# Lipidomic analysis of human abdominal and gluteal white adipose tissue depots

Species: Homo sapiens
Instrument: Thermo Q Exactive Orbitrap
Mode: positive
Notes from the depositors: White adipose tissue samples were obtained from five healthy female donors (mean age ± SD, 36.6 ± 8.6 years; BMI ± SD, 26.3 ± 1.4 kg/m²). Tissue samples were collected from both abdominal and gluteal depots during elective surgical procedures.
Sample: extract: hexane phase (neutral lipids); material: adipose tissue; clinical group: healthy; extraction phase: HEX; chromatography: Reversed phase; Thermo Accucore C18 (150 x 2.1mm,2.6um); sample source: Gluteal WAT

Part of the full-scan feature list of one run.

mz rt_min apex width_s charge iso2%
257.1369 29.05 8.4e4 61 - -
334.8375 29.05 8.2e4 18 - -
300.2175 29.05 7.4e4 18 - -
656.5833 29.09 9.4e4 42 - -
497.8322 29.09 9.4e4 115 - -
373.2956 29.09 7.5e4 29 - -
251.1859 29.13 9.0e5 586 1 -
273.1855 29.13 2.8e5 512 - -
400.8284 29.13 1.9e5 366 - -
474.3074 29.18 4.1e5 644 - -
538.8009 29.18 1.5e5 380 - -
497.4255 29.18 9.3e4 342 - -
335.2570 29.18 8.7e4 45 - -
319.2253 29.18 8.4e4 40 - -
298.3475 29.22 1.4e5 475 - -
275.2011 29.22 9.2e4 48 - -
507.8605 29.22 7.7e4 48 - -
251.0007 29.27 3.1e5 510 - -
550.2191 29.31 1.1e5 243 - -
869.6991 29.31 1.0e5 184 - -
536.8038 29.35 1.6e5 369 - -
335.2214 29.35 1.0e5 232 - -
325.2009 29.35 9.8e4 96 - -
518.3707 29.35 9.4e4 161 - -
725.6135 29.35 8.3e4 16 - -
341.2329 29.35 8.1e4 56 - -
317.1155 29.35 7.8e4 34 - -
896.7221 29.40 9.9e4 42 - -
769.7121 29.40 9.0e4 32 - -
470.3340 29.40 8.9e4 19 - -
303.1584 29.40 8.0e4 117 - -
627.5408 29.40 8.0e4 29 - -
255.2324 29.44 2.2e5 560 - -
287.2223 29.49 1.3e5 421 - -
655.5722 29.49 1.0e5 85 - -
563.8229 29.53 1.4e5 421 - -
504.3912 29.53 1.1e5 243 - -
478.1794 29.53 9.1e4 222 - -
647.3850 29.58 1.5e5 429 - -
255.1960 29.58 1.0e5 101 - -
299.1474 29.62 8.8e4 90 - -
924.7512 29.62 8.5e4 19 - -
606.7884 29.66 1.4e5 326 - -
507.8608 29.71 8.7e4 40 - -
518.3708 29.75 8.7e4 19 - -
342.8694 29.80 3.1e5 457 - -
412.8542 29.84 3.7e5 424 - -
251.1636 29.84 1.1e5 213 - -
373.2956 29.84 8.7e4 21 - -
550.4924 29.84 8.4e4 13 - -
799.6807 29.84 7.7e4 45 - -
780.6716 29.84 7.7e4 40 - -
582.5108 29.84 7.5e4 45 - -
319.2252 29.84 7.5e4 27 - -
764.6781 29.89 9.1e4 37 - -
835.7649 29.89 9.1e4 186 - -
656.5837 29.93 8.4e4 35 - -
767.7851 29.98 8.1e4 40 - -
286.9077 29.98 8.0e4 19 - -
838.7486 30.02 8.7e4 101 - -
351.2533 30.02 8.6e4 128 - -
260.9495 30.02 8.2e4 37 - -
453.3989 30.02 8.1e4 21 - -
340.2937 30.06 1.0e5 85 - -
268.1995 30.11 1.3e5 467 - -
363.1723 30.11 8.8e4 61 - -
532.3861 30.11 8.7e4 35 - -
565.8199 30.11 8.2e4 27 - -
792.6726 30.11 7.8e4 13 - -
356.2891 30.11 7.8e4 27 - -
325.2378 30.11 7.5e4 27 - -
410.8572 30.20 5.9e5 448 - -
459.3032 30.20 1.0e5 27 - -
371.1019 30.20 9.1e4 154 - -
891.7851 30.24 2.1e5 331 - -
862.7503 30.24 1.2e5 290 - -
932.8643 30.24 1.2e5 32 - -
916.7972 30.24 1.2e5 216 - -
631.8104 30.24 1.2e5 353 - -
935.8075 30.24 1.1e5 29 - -
888.8042 30.24 9.5e4 77 - -
263.1648 30.24 9.1e4 37 - -
836.7354 30.24 7.7e4 37 - -
252.0507 30.29 1.2e5 388 - -
337.2741 30.29 9.8e4 138 - -
328.0121 30.33 1.8e5 456 - -
325.2008 30.33 9.0e4 74 - -
335.2570 30.37 8.7e4 11 - -
437.3469 30.37 8.0e4 32 - -
276.8790 30.46 7.6e4 19 - -
275.2012 30.51 9.1e4 27 - -
362.2265 30.51 8.4e4 27 - -
426.2191 30.51 7.2e4 16 - -
330.0091 30.68 1.7e5 470 - -
490.3757 30.68 8.4e4 35 - -
486.3798 30.68 8.0e4 29 - -
550.4923 30.68 7.7e4 19 - -
263.0820 30.73 8.9e4 56 - -
337.2166 30.73 8.6e4 74 - -
521.3828 30.77 2.9e5 475 - -
371.3274 30.77 7.7e4 13 - -
869.6981 30.77 7.2e4 21 - -
261.0774 30.82 1.8e5 350 - -
541.4517 30.82 8.1e4 35 - -
604.7914 30.86 1.4e5 334 - -
565.8198 30.86 7.7e4 45 - -
388.2552 30.91 1.0e5 234 - -
493.3514 30.95 1.8e5 475 - -
267.1726 30.99 1.9e5 507 - -
480.8419 31.08 3.2e5 339 - -
261.2219 31.08 8.6e4 16 - -
351.2535 31.08 8.5e4 59 - -
626.2371 31.13 1.6e5 499 - -
470.3339 31.13 8.9e4 160 - -
341.2327 31.17 8.6e4 43 - -
325.2377 31.17 7.9e4 35 - -
265.2168 31.22 1.8e5 520 - -
893.8006 31.22 1.7e5 486 - -
686.4405 31.22 1.3e5 328 - -
614.5690 31.22 1.1e5 396 - -
865.7696 31.22 1.0e5 136 - -
557.4462 31.22 9.7e4 24 - -
604.5394 31.22 9.6e4 136 - -
532.3857 31.22 8.9e4 37 - -
305.1734 31.22 8.8e4 21 - -
773.2760 31.22 8.1e4 24 - -
459.3033 31.22 8.1e4 64 - -
288.9559 31.26 1.2e5 364 - -
513.4203 31.26 1.1e5 394 - -
619.3533 31.26 9.7e4 104 - -
575.8484 31.26 9.0e4 27 - -
299.1475 31.26 8.7e4 24 - -
703.8688 31.26 7.6e4 29 - -
754.6557 31.26 7.5e4 19 - -
293.1736 31.31 1.1e5 315 - -
263.1647 31.31 8.9e4 43 - -
478.1794 31.31 8.8e4 21 - -
497.8320 31.31 8.8e4 69 - -
453.3988 31.31 8.4e4 59 - -
508.3863 31.31 8.0e4 40 - -
582.5109 31.31 7.7e4 27 - -
569.4347 31.35 2.1e5 263 - -
319.2849 31.39 1.2e5 429 - -
257.1001 31.39 1.1e5 405 - -
832.2426 31.39 8.5e4 45 - -
267.1585 31.48 1.0e5 352 - -
522.3862 31.48 1.0e5 242 - -
853.8027 31.48 8.5e4 37 - -
750.7950 31.53 2.7e5 229 - -
381.2258 31.53 1.3e5 298 - -
270.2150 31.53 1.1e5 408 - -
655.5722 31.53 9.1e4 80 - -
557.4461 31.53 7.6e4 37 - -
596.9007 31.53 7.6e4 19 - -
439.3832 31.57 1.5e5 473 - -
886.7675 31.57 1.4e5 194 - -
553.4611 31.57 1.3e5 274 - -
550.2190 31.57 1.1e5 77 - -
464.3594 31.57 9.0e4 27 - -
373.2958 31.57 7.9e4 32 - -
269.1750 31.57 7.8e4 19 - -
455.3145 31.62 1.7e5 424 - -
659.2889 31.62 1.6e5 413 - -
450.8967 31.66 1.0e5 197 - -
340.2937 31.66 9.2e4 67 - -
860.7730 31.66 9.2e4 19 - -
464.9125 31.70 9.5e4 168 - -
500.3959 31.70 9.4e4 114 - -
263.0821 31.70 7.8e4 13 - -
541.4516 31.70 7.5e4 16 - -
820.7803 31.84 1.2e5 181 - -
271.1894 31.84 9.0e4 197 - -
773.2761 31.84 8.0e4 35 - -
393.2996 31.88 8.7e5 465 - -
363.1723 31.88 8.6e4 27 - -
469.3303 31.93 2.7e5 429 - -
684.8047 31.93 2.1e5 247 - -
420.9690 31.93 1.0e5 173 - -
518.3705 31.93 8.0e4 19 - -
682.8076 31.97 3.4e5 266 - -
548.8296 31.97 2.8e5 298 - -
337.2355 31.97 1.3e5 293 - -
740.7662 31.97 1.0e5 226 - -
537.5367 31.97 8.6e4 43 - -
648.4640 31.97 8.3e4 32 - -
441.2987 32.02 6.9e5 462 - -
422.8827 32.02 5.6e5 266 - -
546.8327 32.02 4.5e5 301 - -
354.8951 32.02 3.9e5 312 - -
385.1550 32.02 1.9e5 391 - -
752.7922 32.02 1.7e5 245 - -
489.8770 32.02 1.3e5 184 - -
421.8894 32.02 1.1e5 223 - -
655.3368 32.02 9.6e4 67 - -
299.1474 32.02 9.2e4 48 - -
388.2550 32.02 8.7e4 27 - -
725.6136 32.02 8.5e4 32 - -
586.8716 32.02 7.3e4 21 - -
616.8171 32.06 2.3e5 285 - -
270.2798 32.06 1.6e5 421 - -
253.1805 32.06 1.3e5 426 - -
425.2158 32.10 3.4e5 470 - -
284.9108 32.10 2.4e5 451 - -
672.7787 32.10 1.3e5 288 - -
674.7759 32.10 1.2e5 258 - -
767.7852 32.10 8.4e4 43 - -
453.3988 32.10 7.8e4 29 - -
478.8450 32.15 4.7e5 415 - -
442.3023 32.15 2.3e5 421 - -
394.3027 32.15 2.3e5 328 - -
344.8664 32.15 2.0e5 454 - -
429.2621 32.15 1.8e5 459 - -
269.1751 32.15 8.8e4 40 - -
351.2529 32.15 7.3e4 19 - -
286.9077 32.15 7.3e4 19 - -
284.9940 32.19 1.4e5 323 - -
335.2212 32.19 9.2e4 72 - -
352.8982 32.24 1.2e6 334 - -
349.0608 32.24 2.7e5 415 - -
888.7665 32.24 1.6e5 229 - -
699.7977 32.24 1.1e5 202 - -
416.3549 32.24 9.7e4 32 - -
478.1793 32.24 8.7e4 29 - -
312.2256 32.24 7.6e4 27 - -
276.8790 32.24 7.5e4 40 - -
614.8200 32.28 3.6e5 263 - -
818.7824 32.28 2.0e5 192 - -
385.2356 32.28 1.6e5 410 - -
954.7575 32.28 1.1e5 168 - -
325.2006 32.28 9.1e4 56 - -
835.7677 32.28 8.9e4 27 - -
452.3230 32.33 7.7e5 631 - -
742.7633 32.33 1.1e5 239 - -
429.2412 32.37 7.0e5 293 1 -
819.7293 32.37 9.7e4 27 - -
475.3107 32.37 8.5e4 16 - -
685.4373 32.41 2.6e5 426 - -
549.4146 32.41 1.7e5 475 - -
507.8607 32.41 1.0e5 125 - -
448.3513 32.41 9.8e4 67 - -
656.5836 32.41 7.9e4 13 - -
505.8642 32.46 2.9e5 481 - -
311.2579 32.46 1.7e5 513 - -
439.8729 32.46 1.3e5 405 - -
263.1647 32.46 8.3e4 21 - -
615.4870 32.46 7.9e4 27 - -
437.8762 32.50 3.6e5 502 - -
573.8516 32.50 2.6e5 306 - -
348.9908 32.50 2.4e5 323 - -
641.8392 32.50 2.4e5 231 - -
391.1080 32.50 2.0e5 312 - -
420.8859 32.55 1.8e6 285 - -
335.1260 32.55 1.7e6 434 1 -
488.8737 32.55 1.4e6 247 - -
490.8706 32.55 4.3e5 255 - -
777.8141 32.55 2.2e5 176 - -
350.9878 32.55 2.2e5 369 - -
709.8266 32.55 2.1e5 229 - -
845.8014 32.55 1.7e5 144 - -
343.1320 32.55 1.3e5 80 - -
425.1353 32.55 1.3e5 117 - -
913.7869 32.55 1.1e5 24 - -
303.1585 32.55 9.0e4 45 - -
304.3005 32.59 1.7e6 584 1 -
326.3787 32.59 1.5e6 628 1 -
556.8613 32.59 1.3e6 221 - -
624.8488 32.59 1.1e6 186 1 31
447.9050 32.59 1.1e6 19 - -
692.8363 32.59 9.3e5 122 - -
515.8930 32.59 8.4e5 19 - -
760.8236 32.59 8.3e5 37 - -
423.1999 32.59 7.8e5 120 1 -
583.8805 32.59 7.0e5 19 - -
828.8111 32.59 6.7e5 35 - -
719.8553 32.59 6.5e5 13 - -
379.9172 32.59 6.4e5 21 - -
451.2314 32.59 6.3e5 255 1 -
651.8679 32.59 6.0e5 16 - -
259.1330 32.59 5.6e5 218 - -
787.8424 32.59 5.5e5 13 - -
299.1108 32.59 5.1e5 296 - -
896.7991 32.59 4.9e5 11 - -
964.7849 32.59 4.9e5 11 - -
855.8298 32.59 4.6e5 13 - -
558.8582 32.59 4.0e5 213 - -
1032.7729 32.59 3.5e5 11 - -
365.2779 32.59 3.5e5 13 - -
332.3318 32.59 3.4e5 586 - -
923.8168 32.59 3.3e5 13 - -
343.2958 32.59 3.2e5 534 - -
365.1061 32.59 3.1e5 16 - -
890.7815 32.59 3.1e5 320 - -
694.8336 32.59 3.1e5 144 - -
892.7958 32.59 3.1e5 518 - -
340.3581 32.59 2.7e5 581 - -
762.8213 32.59 2.6e5 77 - -
991.8043 32.59 2.5e5 13 - -
311.9297 32.59 2.5e5 194 - -
406.9534 32.59 2.4e5 13 - -
864.7654 32.59 2.2e5 513 - -
417.3463 32.59 2.1e5 205 - -
830.8086 32.59 2.1e5 16 - -
651.3361 32.59 1.9e5 19 - -
918.8118 32.59 1.8e5 445 - -
342.3738 32.59 1.6e5 489 - -
289.1784 32.59 1.0e5 234 - -
623.3052 32.59 9.5e4 51 - -
1110.7901 32.64 1.8e6 11 - -
804.8459 32.64 1.6e6 8 - -
736.8588 32.64 1.4e6 11 - -
872.8335 32.64 1.2e6 8 - -
1178.7781 32.64 1.1e6 8 - -
256.9625 32.64 1.0e6 13 - -
940.8209 32.64 9.9e5 8 - -
270.9782 32.64 8.4e5 37 - -
668.8714 32.64 7.6e5 11 - -
273.1678 32.64 7.3e5 27 - -
460.9252 32.64 6.3e5 11 - -
351.1000 32.64 5.2e5 21 1 -
528.9132 32.64 4.6e5 13 - -
596.9006 32.64 4.4e5 13 - -
474.9411 32.64 4.1e5 13 - -
664.8874 32.64 3.7e5 11 - -
392.9375 32.64 3.6e5 11 - -
542.9288 32.64 3.6e5 13 - -
610.9161 32.64 3.4e5 11 - -
800.8627 32.64 3.1e5 11 - -
732.8752 32.64 3.0e5 11 - -
678.9034 32.64 2.6e5 11 - -
259.1522 32.64 2.6e5 29 - -
868.8520 32.64 2.2e5 8 - -
257.1367 32.64 2.2e5 29 - -
304.1549 32.64 2.2e5 29 - -
261.1109 32.64 2.0e5 90 - -
479.2629 32.64 1.7e5 197 - -
271.1889 32.64 1.6e5 29 - -
294.2410 32.64 1.4e5 178 - -
457.2766 32.64 1.3e5 61 - -
331.2099 32.64 1.2e5 16 - -
866.7786 32.64 1.1e5 285 - -
315.1788 32.64 1.1e5 24 - -
319.2251 32.64 1.1e5 160 - -
300.8960 32.68 1.4e6 19 - -
446.8887 32.68 1.3e6 11 - -
368.8836 32.68 1.3e6 19 - -
378.9010 32.68 9.4e5 11 - -
514.8765 32.68 8.5e5 11 - -
582.8637 32.68 7.3e5 11 - -
650.8513 32.68 5.5e5 11 - -
718.8390 32.68 4.7e5 11 - -
786.8262 32.68 4.4e5 11 - -
844.7963 32.68 4.2e5 13 - -
854.8136 32.68 3.7e5 11 - -
980.7704 32.68 2.5e5 11 - -
255.9785 32.68 2.3e5 8 - -
317.1155 32.68 2.0e5 21 - -
807.8236 32.68 1.8e5 11 - -
1048.7586 32.68 1.7e5 11 - -
560.8729 32.68 1.5e5 27 - -
261.1313 32.68 1.0e5 16 - -
436.8715 32.73 1.1e6 16 - -
504.8593 32.73 9.4e5 16 - -
572.8471 32.73 6.9e5 19 - -
640.8345 32.73 6.2e5 13 - -
708.8217 32.73 5.1e5 13 - -
776.8091 32.73 4.9e5 13 - -
272.9451 32.73 3.1e5 27 - -
912.7835 32.73 2.9e5 13 - -
408.9205 32.73 2.2e5 24 - -
399.1790 32.73 2.1e5 16 - -
476.9086 32.77 1.7e5 19 - -
544.8959 32.77 1.7e5 19 - -
612.8832 32.77 1.4e5 19 - -
292.1720 32.77 1.1e5 19 - -
314.0983 32.77 1.0e5 11 - -
816.8454 32.77 9.8e4 11 - -
748.8583 32.77 9.5e4 13 - -
520.8335 32.77 8.6e4 16 - -
340.9318 32.81 1.6e5 37 - -
646.7901 32.81 1.1e5 13 - -
714.7790 32.81 1.0e5 13 - -
252.1603 32.81 9.3e4 30 - -
782.7681 32.81 8.3e4 11 - -
374.8403 32.86 2.6e5 19 - -
442.8282 32.86 2.5e5 16 - -
510.8164 32.86 1.9e5 16 - -
578.8040 32.86 1.4e5 16 - -
550.8530 32.86 1.2e5 21 - -
618.8405 32.86 8.9e4 11 - -
655.8164 32.86 7.7e4 24 - -
686.8271 32.86 7.7e4 11 - -
664.6212 32.86 7.1e4 30 - -
682.4323 32.86 6.5e4 49 - -
252.1238 32.86 5.4e4 30 - -
453.8621 32.86 5.2e4 13 - -
306.8526 32.90 4.1e5 19 - -
492.8859 32.90 1.4e5 22 - -
414.8777 32.90 1.4e5 19 - -
426.8027 32.90 1.2e5 16 - -
482.8656 32.90 1.1e5 16 - -
